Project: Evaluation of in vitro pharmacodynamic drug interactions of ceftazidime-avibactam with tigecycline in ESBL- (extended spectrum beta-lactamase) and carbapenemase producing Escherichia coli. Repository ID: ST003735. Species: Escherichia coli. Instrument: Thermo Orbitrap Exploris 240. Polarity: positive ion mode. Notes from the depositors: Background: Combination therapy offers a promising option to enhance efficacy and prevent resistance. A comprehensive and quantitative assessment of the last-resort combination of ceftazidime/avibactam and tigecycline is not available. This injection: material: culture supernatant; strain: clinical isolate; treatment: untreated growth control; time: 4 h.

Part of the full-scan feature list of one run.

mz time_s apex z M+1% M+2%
296.1964 101 1.2e6 - - -
187.1075 101 1.2e6 - - -
329.1703 101 1.2e6 - - -
228.1340 101 1.2e6 - - -
371.2286 101 1.2e6 - - -
287.1598 101 1.2e6 - - -
343.1990 101 1.1e6 - - -
582.3485 101 1.1e6 - - -
231.1125 101 1.0e6 - - -
380.1577 101 1.0e6 - - -
233.0951 101 1.0e6 - - -
254.1496 101 9.7e5 - - -
157.0969 101 9.3e5 - - -
399.2231 101 9.2e5 - - -
568.2966 101 9.1e5 - - -
747.3910 101 8.5e5 - - -
406.2332 101 8.1e5 - - -
385.2440 101 8.0e5 - - -
182.0809 101 7.8e5 - - -
197.0918 101 7.5e5 - - -
323.1962 101 7.4e5 - - -
216.1421 101 7.1e5 - - -
228.4162 101 6.9e5 - - -
471.2809 101 6.5e5 - - -
378.2012 101 6.0e5 - - -
388.1867 101 6.0e5 - - -
418.1977 101 5.9e5 - - -
308.1602 101 5.7e5 - - -
249.1230 101 5.7e5 - - -
129.1020 101 5.6e5 - - -
84.0429 101 5.5e5 - - -
303.1910 101 5.3e5 - - -
240.1338 101 5.0e5 - - -
181.0969 102 6.7e6 - - -
620.3642 102 4.4e6 - - -
201.1231 102 2.6e6 - - -
669.4170 102 2.5e6 1 41 -
443.3223 102 2.5e6 1 29 -
229.1180 102 2.3e6 - - -
685.4484 102 2.3e6 - - -
782.5007 102 1.8e6 - - -
572.3646 102 1.8e6 - - -
600.3953 102 1.8e6 1 35 -
60.0442 102 1.5e6 - - -
337.2229 102 1.3e6 - - -
657.4171 102 1.2e6 - - -
235.1075 102 1.1e6 - - -
618.3514 102 1.1e6 - - -
592.3442 102 8.8e5 - - -
128.0704 102 6.1e5 - - -
634.3796 102 5.6e5 - - -
185.0918 103 5.9e6 - - -
489.2733 103 2.9e6 - - -
126.0547 103 1.9e6 - - -
276.1339 103 1.9e6 - - -
552.3746 103 1.8e6 - - -
482.2966 103 1.4e6 - - -
169.1333 103 7.8e5 - - -
227.1024 104 4.7e6 1 11 -
209.0918 104 2.8e6 - - -
245.1939 104 1.1e6 - - -
406.1968 105 4.3e6 1 27 -
382.1394 105 3.9e6 1 23 -
782.5368 105 2.0e6 1 54 -
686.4880 105 1.3e6 - - -
655.4376 105 1.3e6 1 35 -
195.1125 105 1.3e6 - - -
364.1287 105 8.9e5 - - -
626.3170 105 7.6e5 - - -
226.1184 105 6.9e5 - - -
303.1547 105 6.4e5 - - -
163.0863 105 5.7e5 - - -
150.0769 105 5.6e5 - - -
768.5213 106 2.4e6 1 42 13
784.5529 106 2.0e6 1 41 -
120.0806 106 1.5e6 - - -
650.3746 106 9.9e5 1 35 -
245.1789 106 8.5e5 - - -
125.1071 106 6.5e5 - - -
263.1496 106 5.7e5 - - -
881.6051 107 1.5e6 1 49 -
245.1921 107 1.0e6 - - -
129.0656 107 8.9e5 - - -
156.1129 107 8.3e5 - - -
330.2291 107 6.8e5 - - -
351.1542 107 6.6e5 - - -
220.1177 107 5.6e5 - - -
643.4376 108 1.2e6 1 44 -
560.4009 108 1.0e6 1 32 -
175.1075 108 6.4e5 - - -
383.2283 108 5.0e5 - - -
604.3363 109 2.0e6 1 32 -
516.3385 109 7.2e5 - - -
360.1583 110 5.1e6 1 17 7
272.1601 110 2.5e6 1 15 -
227.0813 110 1.8e6 1 18 -
192.1017 110 1.3e6 - - -
71.0854 110 7.3e5 - - -
483.2595 110 6.1e5 - - -
179.1176 111 1.2e6 - - -
167.1176 111 1.0e6 - - -
602.2842 111 7.9e5 1 33 -
218.1020 111 2.3e6 1 10 -
122.0729 111 1.3e6 - - -
315.2102 111 7.7e5 - - -
236.1126 111 5.4e5 - - -
251.1400 111 5.3e5 - - -
100.0755 112 4.8e6 - - -
352.1320 112 6.3e5 - - -
74.0599 112 5.9e5 - - -
101.1071 113 1.8e6 - - -
137.1071 113 1.8e6 - - -
149.1071 113 1.1e6 - - -
756.5214 113 9.6e5 - - -
400.2550 113 8.3e5 - - -
378.1482 113 6.9e5 - - -
631.4375 113 6.7e5 - - -
103.1228 113 5.2e5 - - -
473.2751 114 2.5e6 1 34 -
463.2884 114 2.4e6 1 26 -
323.1385 114 1.8e6 1 26 -
195.0761 114 1.8e6 - - -
510.3278 114 1.7e6 - - -
479.2623 114 1.2e6 1 27 -
212.1026 114 1.0e6 - - -
350.2064 114 7.3e5 - - -
564.3017 114 6.3e5 1 43 -
754.5055 114 5.9e5 - - -
541.4061 114 5.7e5 - - -
667.4010 114 5.7e5 - - -
105.0697 115 5.2e6 1 7 -
320.1235 115 5.1e6 1 21 -
122.0962 115 4.4e6 - - -
302.1130 115 2.2e6 1 22 -
317.1338 115 2.2e6 - - -
459.2595 115 1.4e6 1 27 -
691.4489 115 1.0e6 1 33 -
492.2891 115 9.2e5 - - -
158.1537 115 8.3e5 - - -
140.0526 115 5.8e5 - - -
199.1438 117 2.9e6 1 13 -
378.2381 117 1.0e6 1 32 -
148.0602 117 5.8e5 - - -
434.2390 117 5.3e5 - - -
340.1862 118 4.6e6 1 19 -
227.1023 118 3.6e6 - - -
507.2416 118 1.1e6 - - -
487.3117 118 1.0e6 1 31 -
582.3118 118 1.0e6 1 48 -
590.3291 118 9.7e5 - - -
473.2962 118 9.3e5 - - -
175.0863 118 7.5e5 - - -
503.2162 118 6.6e5 - - -
568.3326 118 4.9e5 - - -
245.1492 119 5.0e6 1 15 -
584.3641 119 3.8e6 1 32 -
317.2258 119 3.2e6 1 7 -
471.2443 119 2.6e6 1 20 -
586.3802 119 1.8e6 - - -
681.4167 119 8.9e5 1 38 -
519.2440 119 7.1e5 - - -
201.1594 119 6.1e5 - - -
558.3487 119 6.0e5 - - -
423.2596 119 5.2e5 - - -
132.1016 122 6.2e6 - - -
440.1809 122 1.8e6 1 27 -
399.2597 122 1.1e6 - - -
346.1427 122 7.2e5 - - -
226.1183 122 7.2e5 - - -
87.0996 122 6.8e5 - - -
228.4158 122 6.5e5 - - -
443.2493 122 6.4e5 - - -
587.3835 122 6.4e5 - - -
231.1622 122 6.0e5 - - -
298.1756 123 8.5e5 - - -
97.0758 123 8.3e5 - - -
321.1110 123 5.0e5 - - -
323.1386 123 1.2e6 - - -
339.1658 123 1.2e6 - - -
371.2069 123 7.2e5 - - -
346.2330 123 6.2e5 - - -
390.1766 123 6.0e5 - - -
659.4689 124 4.1e6 1 38 10
366.2356 124 3.4e6 1 21 -
165.1020 124 1.6e6 - - -
273.1264 124 1.4e6 - - -
719.4684 124 1.1e6 1 51 -
251.1573 124 6.8e5 - - -
606.3857 124 6.3e5 - - -
725.4558 124 6.2e5 - - -
344.1679 124 6.2e5 - - -
344.2308 124 5.6e5 - - -
594.3961 125 5.7e6 1 34 8
671.4690 125 3.6e6 1 43 -
709.4820 125 3.5e6 1 36 19
675.4632 125 6.6e5 - - -
76.3893 125 6.4e5 - - -
588.4318 126 3.7e6 1 36 9
293.1127 126 3.4e6 1 14 -
382.2097 126 3.0e6 1 20 -
120.0805 126 1.9e6 - - -
130.0860 126 9.6e5 - - -
314.1707 126 9.5e5 - - -
305.1702 126 9.0e5 - - -
406.1967 126 7.5e5 - - -
86.0641 126 7.2e5 - - -
574.4167 127 3.5e6 1 36 6
345.2510 127 3.3e6 - - -
228.4172 127 7.7e5 - - -
87.0995 127 7.3e5 - - -
693.4505 127 5.6e5 - - -
185.1646 128 3.5e6 1 17 -
86.0947 128 2.4e6 - - -
342.2229 128 1.6e6 - - -
212.1027 128 1.1e6 - - -
135.0914 128 9.8e5 - - -
326.2432 128 9.6e5 - - -
622.4160 128 8.5e5 1 44 -
679.4366 128 6.6e5 - - -
585.4324 128 6.4e5 - - -
72.0806 129 4.1e6 - - -
707.4661 129 1.5e6 1 40 -
360.2124 129 1.5e6 - - -
269.1856 129 9.8e5 - - -
365.2063 129 7.4e5 - - -
85.5600 129 5.8e5 - - -
511.3312 129 5.1e5 - - -
392.1812 130 3.4e6 1 21 -
120.0805 130 2.2e6 - - -
170.0809 130 1.7e6 - - -
231.1621 130 1.4e6 - - -
247.1108 130 8.1e5 - - -
342.2176 130 6.5e5 - - -
233.1735 130 6.1e5 - - -
371.1596 130 4.9e5 - - -
70.0638 131 2.8e6 - - -
211.1438 131 2.7e6 1 16 -
215.1024 131 1.5e6 - - -
364.2201 131 1.4e6 - - -
171.1490 131 1.2e6 - - -
245.1771 131 8.4e5 - - -
229.1466 131 6.8e5 - - -
247.1438 131 6.2e5 - - -
343.2356 132 2.9e6 - - -
380.1942 132 1.2e6 - - -
705.4507 132 9.2e5 - - -
102.1024 132 9.0e5 - - -
369.2129 132 8.8e5 - - -
302.2069 132 6.2e5 - - -
183.1490 133 1.6e6 - - -
277.1216 133 1.3e6 - - -
203.1387 133 6.7e5 - - -
85.5602 133 6.3e5 - - -
144.0653 133 6.1e5 - - -
669.4532 134 3.7e6 1 32 -
408.2488 134 2.5e6 - - -
342.2273 134 1.6e6 - - -
219.0796 134 9.0e5 - - -
123.0914 134 8.6e5 - - -
219.1337 134 6.0e5 - - -
253.1539 134 5.5e5 - - -
342.1507 134 5.3e5 - - -
309.1805 134 5.3e5 - - -
289.1543 135 4.8e6 1 17 -
344.2440 135 3.6e6 - - -
657.4532 135 2.6e6 1 40 -
592.3809 135 1.4e6 - - -
470.2966 135 9.6e5 1 26 -
87.0996 135 7.3e5 - - -
280.1672 135 6.2e5 - - -
461.2421 135 5.8e5 - - -
146.0922 135 5.1e5 - - -
120.0806 136 3.4e6 1 12 -
514.3227 136 1.7e6 - - -
130.0496 136 1.7e6 - - -
570.3851 136 1.4e6 1 36 -
306.1443 136 1.3e6 - - -
251.1411 136 1.1e6 - - -
337.1947 136 6.8e5 - - -
303.1699 136 5.8e5 - - -
780.5208 136 5.8e5 1 50 -
347.1596 136 5.2e5 - - -
132.1017 137 5.9e6 - - -
136.0615 137 1.8e6 - - -
271.1649 137 1.4e6 - - -
482.2966 137 1.3e6 - - -
768.5213 137 9.0e5 1 43 -
409.2522 137 5.9e5 - - -
647.3748 137 5.2e5 - - -
120.0653 137 1.4e6 - - -
245.1767 137 9.8e5 - - -
231.1775 137 9.7e5 - - -
333.2210 137 8.8e5 - - -
539.2853 137 5.9e5 - - -
289.1390 138 1.3e6 - - -
410.1705 138 1.3e6 - - -
231.1624 138 1.2e6 - - -
374.2281 138 9.5e5 - - -
515.3260 138 5.3e5 - - -
229.1484 139 7.1e5 - - -
233.1751 139 6.1e5 - - -
362.2103 139 6.0e5 - - -
251.1611 139 5.4e5 - - -
231.1799 139 5.3e5 - - -
231.1583 139 5.2e5 - - -
300.1549 140 2.4e6 - - -
377.1451 140 1.4e6 - - -
231.1766 140 9.5e5 - - -
378.2381 141 1.0e6 1 32 -
449.2728 141 9.5e5 - - -
331.1496 141 6.2e5 - - -
139.0499 142 3.1e6 1 11 -
99.0915 142 2.8e6 - - -
337.2228 142 7.7e5 - - -
229.1472 142 7.5e5 - - -
216.1421 142 7.2e5 - - -
374.1705 142 6.8e5 - - -
465.2465 142 5.4e5 - - -
527.2824 142 5.2e5 - - -
233.1493 142 5.0e5 - - -
489.2352 142 4.9e5 - - -
505.3012 143 5.6e6 1 29 6
754.5053 143 1.7e6 1 48 -
677.4338 143 7.8e5 1 52 -
356.2650 143 7.5e5 - - -
277.1176 144 2.7e6 1 20 -
303.1910 144 9.3e5 - - -
505.2285 144 8.3e5 - - -
553.2281 144 6.4e5 1 32 -
173.1282 144 5.7e5 - - -
132.1016 145 6.1e6 - - -
521.2961 145 6.0e5 - - -
618.3484 145 4.9e5 1 57 -
306.1079 146 2.0e6 - - -
288.0973 146 1.8e6 1 18 -
245.1326 146 1.0e6 - - -
268.1035 146 6.9e5 - - -
355.1759 146 5.2e5 - - -
245.1768 147 3.0e6 - - -
550.2861 147 1.6e6 1 37 -
245.1963 147 1.2e6 - - -
376.2226 148 3.6e6 1 22 -
572.4006 148 2.9e6 1 27 -
489.3637 148 1.1e6 - - -
537.3747 148 1.1e6 1 28 -
61.2968 148 9.3e5 - - -
525.3748 148 7.9e5 - - -
590.3539 148 7.4e5 - - -
604.3329 148 6.7e5 1 43 -
246.1829 149 3.1e6 - - -
305.1490 149 1.6e6 - - -
358.2080 149 1.4e6 - - -
120.0805 149 1.3e6 - - -
360.1934 149 1.2e6 - - -
251.1429 149 1.1e6 - - -
544.3333 149 1.0e6 - - -
323.1385 149 9.3e5 1 24 -
229.1471 149 8.1e5 - - -
426.3068 149 6.5e5 - - -
511.3593 149 5.7e5 - - -
576.3954 149 5.4e5 1 54 -
397.2440 149 5.4e5 - - -
153.1020 150 5.2e5 - - -
560.4007 150 1.9e6 1 29 -
118.1224 150 1.7e6 - - -
251.1411 150 1.6e6 - - -
209.1282 150 9.5e5 - - -
559.3886 150 6.2e5 - - -
245.1921 151 2.6e6 - - -
461.2728 151 1.7e6 1 25 -
657.3957 151 1.6e6 1 41 -
273.1318 151 5.1e5 - - -
392.1923 152 1.3e6 - - -
89.0418 152 1.0e6 - - -
245.1986 152 9.2e5 - - -
477.2465 152 7.9e5 1 25 -
376.1863 152 5.4e5 - - -
566.3652 153 1.0e6 1 40 -
580.3813 153 8.2e5 1 36 -
851.5583 153 6.9e5 1 60 -
268.1289 154 4.0e6 1 11 -
558.3853 154 1.3e6 - - -
574.4169 154 1.0e6 - - -
445.3014 154 6.6e5 - - -
94.0649 154 6.6e5 - - -
258.1443 154 6.2e5 - - -
451.2312 154 5.6e5 - - -
657.4541 155 1.9e6 - - -
120.0806 155 1.4e6 - - -
87.0996 155 1.1e6 - - -
231.1625 155 9.5e5 - - -
435.2571 155 7.4e5 - - -
439.2710 155 5.3e5 - - -
227.1388 156 2.9e6 1 16 -
252.1473 157 3.0e6 - - -
740.4903 157 2.0e6 1 45 -
306.1080 157 1.1e6 - - -
366.1785 157 1.1e6 - - -
201.1231 157 1.0e6 - - -
498.3277 157 9.5e5 1 33 -
